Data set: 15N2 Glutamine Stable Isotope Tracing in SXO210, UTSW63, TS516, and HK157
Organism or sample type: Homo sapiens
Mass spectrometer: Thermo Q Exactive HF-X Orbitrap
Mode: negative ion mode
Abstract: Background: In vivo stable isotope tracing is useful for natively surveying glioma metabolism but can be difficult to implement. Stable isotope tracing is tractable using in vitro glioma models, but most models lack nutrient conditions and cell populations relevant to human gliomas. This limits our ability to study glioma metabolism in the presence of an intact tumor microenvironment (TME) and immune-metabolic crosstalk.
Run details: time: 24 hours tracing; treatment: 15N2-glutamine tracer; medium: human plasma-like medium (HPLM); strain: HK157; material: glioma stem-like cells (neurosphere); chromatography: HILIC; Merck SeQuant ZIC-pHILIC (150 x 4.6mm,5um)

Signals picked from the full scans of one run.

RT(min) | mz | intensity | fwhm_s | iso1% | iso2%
9.42 | 267.004 | 9.1e4 | 13 | - | -
9.42 | 335.047 | 8.7e4 | 11 | - | -
9.42 | 118.969 | 7.3e4 | 15 | - | -
9.42 | 159.031 | 6.9e4 | 18 | - | -
9.42 | 237.124 | 3.6e4 | 77 | - | -
9.42 | 447.062 | 3.6e4 | 11 | - | -
9.44 | 135.031 | 4.8e5 | 8 | - | -
9.44 | 202.037 | 1.1e5 | 13 | - | -
9.44 | 220.887 | 1.0e5 | 73 | - | -
9.44 | 137.996 | 8.0e4 | 201 | - | -
9.44 | 168.985 | 7.5e4 | 27 | - | -
9.44 | 251.030 | 7.2e4 | 14 | - | -
9.44 | 356.898 | 5.8e4 | 86 | - | -
9.44 | 283.054 | 5.5e4 | 16 | - | -
9.44 | 119.059 | 4.1e4 | 13 | - | -
9.46 | 76.970 | 1.8e5 | 175 | - | -
9.46 | 242.985 | 7.4e4 | 98 | - | -
9.46 | 229.067 | 7.2e4 | 16 | - | -
9.46 | 116.959 | 6.3e4 | 43 | - | -
9.46 | 333.033 | 5.2e4 | 11 | - | -
9.46 | 140.986 | 4.8e4 | 32 | - | -
9.46 | 316.879 | 4.1e4 | 11 | - | -
9.46 | 157.006 | 3.5e4 | 178 | - | -
9.48 | 228.983 | 3.0e5 | 5 | 8 | -
9.48 | 93.009 | 9.2e4 | 15 | - | -
9.48 | 349.006 | 5.9e4 | 11 | - | -
9.48 | 229.058 | 5.1e4 | 14 | - | -
9.48 | 276.949 | 3.6e4 | 34 | - | -
9.50 | 229.111 | 2.9e5 | 14 | - | -
9.50 | 132.985 | 1.5e5 | 8 | - | -
9.50 | 133.017 | 1.1e5 | 11 | - | -
9.50 | 163.061 | 8.9e4 | 120 | - | -
9.50 | 384.958 | 8.7e4 | 8 | - | -
9.50 | 456.857 | 4.1e4 | 67 | - | -
9.50 | 236.861 | 3.6e4 | 38 | - | -
9.50 | 370.988 | 3.5e4 | 11 | - | -
9.52 | 169.030 | 1.1e5 | 7 | - | -
9.52 | 101.079 | 3.8e4 | 123 | - | -
9.52 | 341.923 | 3.7e4 | 31 | - | -
9.52 | 170.970 | 3.4e4 | 6 | - | -
